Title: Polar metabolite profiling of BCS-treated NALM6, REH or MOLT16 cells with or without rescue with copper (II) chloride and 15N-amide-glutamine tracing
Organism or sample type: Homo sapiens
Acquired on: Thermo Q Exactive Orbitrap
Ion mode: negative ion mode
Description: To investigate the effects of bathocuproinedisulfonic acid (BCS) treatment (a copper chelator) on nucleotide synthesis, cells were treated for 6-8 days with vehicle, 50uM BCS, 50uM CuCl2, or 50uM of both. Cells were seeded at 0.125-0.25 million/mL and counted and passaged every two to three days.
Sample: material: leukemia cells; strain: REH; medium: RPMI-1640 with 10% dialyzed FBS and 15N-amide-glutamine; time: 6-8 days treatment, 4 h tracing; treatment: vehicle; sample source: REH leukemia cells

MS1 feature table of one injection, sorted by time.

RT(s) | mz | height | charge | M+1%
257 | 182.011 | 1.7e6 | - | -
257 | 258.029 | 1.3e6 | - | -
257 | 258.016 | 1.2e6 | - | -
258 | 139.025 | 1.9e6 | - | -
258 | 154.995 | 1.7e6 | - | -
258 | 379.007 | 1.6e6 | - | -
258 | 263.972 | 1.2e6 | - | -
258 | 114.970 | 1.2e6 | - | -
258 | 244.008 | 1.0e6 | - | -
258 | 340.954 | 7.1e5 | - | -
260 | 245.972 | 7.5e5 | - | -
260 | 229.999 | 1.9e6 | - | -
260 | 200.984 | 1.2e6 | - | -
261 | 395.008 | 1.8e6 | - | -
261 | 257.948 | 1.7e6 | - | -
261 | 173.008 | 1.7e6 | - | -
261 | 258.025 | 1.6e6 | - | -
261 | 422.997 | 1.3e6 | - | -
261 | 109.985 | 1.1e6 | - | -
263 | 153.990 | 2.1e6 | - | -
264 | 395.169 | 2.3e6 | - | -
264 | 261.991 | 1.9e6 | - | -
266 | 215.988 | 2.2e6 | - | -
266 | 175.983 | 2.0e6 | - | -
266 | 175.977 | 1.6e6 | - | -
266 | 243.991 | 1.2e6 | - | -
267 | 108.005 | 1.7e6 | - | -
269 | 155.978 | 2.2e6 | - | -
269 | 229.999 | 1.9e6 | - | -
269 | 302.015 | 1.1e6 | - | -
270 | 82.996 | 2.3e6 | - | -
270 | 146.009 | 1.7e6 | - | -
270 | 138.944 | 1.6e6 | - | -
270 | 306.843 | 1.3e6 | - | -
272 | 246.970 | 8.9e5 | - | -
273 | 380.986 | 1.7e6 | - | -
273 | 198.016 | 1.7e6 | - | -
273 | 257.952 | 1.4e6 | - | -
273 | 259.999 | 1.3e6 | - | -
273 | 80.980 | 1.1e6 | - | -
274 | 394.763 | 2.4e6 | - | -
274 | 259.965 | 1.2e6 | - | -
274 | 140.992 | 2.3e6 | - | -
274 | 173.008 | 2.2e6 | - | -
274 | 175.983 | 2.2e6 | - | -
274 | 157.012 | 1.5e6 | - | -
274 | 395.015 | 1.2e6 | - | -
274 | 244.008 | 7.5e5 | - | -
276 | 258.012 | 2.4e6 | - | -
276 | 274.001 | 1.7e6 | - | -
276 | 230.996 | 1.5e6 | - | -
276 | 236.970 | 9.6e5 | - | -
277 | 255.241 | 5.6e5 | - | -
279 | 218.991 | 2.2e6 | - | -
279 | 141.987 | 2.1e6 | - | -
279 | 108.005 | 2.1e6 | - | -
279 | 257.942 | 1.9e6 | - | -
279 | 260.096 | 9.1e5 | - | -
280 | 309.994 | 6.7e5 | - | -
280 | 82.996 | 2.1e6 | - | -
280 | 229.999 | 1.9e6 | - | -
280 | 243.991 | 1.6e6 | - | -
280 | 200.985 | 1.5e6 | - | -
280 | 310.978 | 1.1e6 | - | -
281 | 275.013 | 9.6e5 | - | -
281 | 586.994 | 6.7e5 | - | -
281 | 278.999 | 5.8e5 | - | -
283 | 394.916 | 2.2e6 | - | -
283 | 307.001 | 1.9e6 | - | -
283 | 227.012 | 1.4e6 | - | -
283 | 198.987 | 1.4e6 | - | -
283 | 236.969 | 1.3e6 | - | -
283 | 257.932 | 1.3e6 | - | -
285 | 257.936 | 2.3e6 | - | -
285 | 129.021 | 1.9e6 | - | -
285 | 307.128 | 1.2e6 | - | -
286 | 394.924 | 2.4e6 | - | -
286 | 76.748 | 1.4e6 | - | -
286 | 151.995 | 1.4e6 | - | -
287 | 153.990 | 2.3e6 | - | -
287 | 198.015 | 2.3e6 | - | -
287 | 243.991 | 2.1e6 | - | -
287 | 286.972 | 2.0e6 | - | -
287 | 395.051 | 1.1e6 | - | -
289 | 259.966 | 1.5e6 | - | -
289 | 258.020 | 1.3e6 | - | -
290 | 259.999 | 9.9e5 | - | -
290 | 175.983 | 2.4e6 | - | -
292 | 229.976 | 2.3e6 | - | -
292 | 229.999 | 2.2e6 | - | -
292 | 202.015 | 1.9e6 | - | -
293 | 176.019 | 1.8e6 | - | -
293 | 258.016 | 1.8e6 | - | -
293 | 246.970 | 1.3e6 | - | -
293 | 236.969 | 9.8e5 | - | -
294 | 306.845 | 7.9e5 | - | -
295 | 182.011 | 1.5e6 | - | -
296 | 245.972 | 1.1e6 | - | -
296 | 138.970 | 2.0e6 | - | -
298 | 108.005 | 2.3e6 | - | -
298 | 147.016 | 2.2e6 | - | -
298 | 200.985 | 1.9e6 | - | -
299 | 129.021 | 2.1e6 | - | -
299 | 257.940 | 1.9e6 | - | -
299 | 262.978 | 1.3e6 | - | -
300 | 259.999 | 1.1e6 | - | -
301 | 242.005 | 1.7e6 | - | -
301 | 292.965 | 1.7e6 | - | -
302 | 178.988 | 2.1e6 | - | -
302 | 263.972 | 1.9e6 | - | -
303 | 199.992 | 2.5e6 | - | -
303 | 260.095 | 1.2e6 | - | -
305 | 88.107 | 2.1e6 | - | -
305 | 259.094 | 1.9e6 | - | -
305 | 230.996 | 1.8e6 | - | -
305 | 138.944 | 1.7e6 | - | -
305 | 217.983 | 1.5e6 | - | -
306 | 200.985 | 2.5e6 | - | -
306 | 795.938 | 2.3e6 | - | -
306 | 274.001 | 2.1e6 | - | -
306 | 155.978 | 2.0e6 | - | -
306 | 257.944 | 1.1e6 | - | -
308 | 189.980 | 2.3e6 | - | -
308 | 78.906 | 1.9e6 | - | -
308 | 310.978 | 1.1e6 | - | -
308 | 227.012 | 8.9e5 | - | -
309 | 364.992 | 2.4e6 | - | -
311 | 197.007 | 2.1e6 | - | -
311 | 262.978 | 1.8e6 | - | -
311 | 126.988 | 1.7e6 | - | -
311 | 244.008 | 1.0e6 | - | -
312 | 257.940 | 2.5e6 | - | -
312 | 247.978 | 2.1e6 | - | -
312 | 258.020 | 1.8e6 | - | -
312 | 178.988 | 1.7e6 | - | -
312 | 302.015 | 9.1e5 | - | -
314 | 286.972 | 2.3e6 | - | -
314 | 198.987 | 2.0e6 | - | -
314 | 205.983 | 1.0e6 | - | -
314 | 275.013 | 9.4e5 | - | -
315 | 259.965 | 1.7e6 | - | -
317 | 258.874 | 1.7e6 | - | -
317 | 176.019 | 1.7e6 | - | -
317 | 242.005 | 1.6e6 | - | -
317 | 394.908 | 1.1e6 | - | -
318 | 138.970 | 2.3e6 | - | -
318 | 257.936 | 1.9e6 | - | -
318 | 202.015 | 1.9e6 | - | -
318 | 243.991 | 1.9e6 | - | -
318 | 309.994 | 1.6e6 | - | -
318 | 427.941 | 1.2e6 | - | -
318 | 259.873 | 1.0e6 | - | -
319 | 310.978 | 1.3e6 | - | -
319 | 147.031 | 2.5e6 | - | -
319 | 307.129 | 1.5e6 | - | -
322 | 176.985 | 2.2e6 | - | -
323 | 305.979 | 1.9e6 | - | -
324 | 140.992 | 2.4e6 | - | -
324 | 76.748 | 1.1e6 | - | -
325 | 394.916 | 2.4e6 | - | -
325 | 217.983 | 1.8e6 | - | -
325 | 260.002 | 1.2e6 | - | -
326 | 275.014 | 1.1e6 | - | -
326 | 259.873 | 1.1e6 | - | -
327 | 88.107 | 2.4e6 | - | -
327 | 78.906 | 1.9e6 | - | -
327 | 380.986 | 1.8e6 | - | -
327 | 167.989 | 1.6e6 | - | -
328 | 201.998 | 2.3e6 | - | -
329 | 261.226 | 1.4e6 | - | -
330 | 257.944 | 2.1e6 | - | -
330 | 200.984 | 1.8e6 | - | -
330 | 157.013 | 1.4e6 | - | -
331 | 255.241 | 6.5e5 | - | -
331 | 88.107 | 2.0e6 | - | -
331 | 257.948 | 2.0e6 | - | -
331 | 286.972 | 1.7e6 | - | -
332 | 229.976 | 2.4e6 | - | -
332 | 259.967 | 2.0e6 | - | -
332 | 259.965 | 2.0e6 | - | -
332 | 108.005 | 1.9e6 | - | -
332 | 178.988 | 1.4e6 | - | -
332 | 175.977 | 1.3e6 | - | -
334 | 394.886 | 1.6e6 | - | -
334 | 258.875 | 1.1e6 | - | -
335 | 395.016 | 1.8e6 | - | -
335 | 263.972 | 1.8e6 | - | -
335 | 247.978 | 1.5e6 | - | -
337 | 641.944 | 2.5e6 | - | -
337 | 260.969 | 2.0e6 | - | -
337 | 244.008 | 1.2e6 | - | -
337 | 245.972 | 1.9e6 | - | -
337 | 139.031 | 1.7e6 | - | -
337 | 246.970 | 1.7e6 | - | -
337 | 76.748 | 1.4e6 | - | -
337 | 158.008 | 1.1e6 | - | -
338 | 147.016 | 1.8e6 | - | -
338 | 178.988 | 1.6e6 | - | -
338 | 126.988 | 1.5e6 | - | -
338 | 259.095 | 9.7e5 | - | -
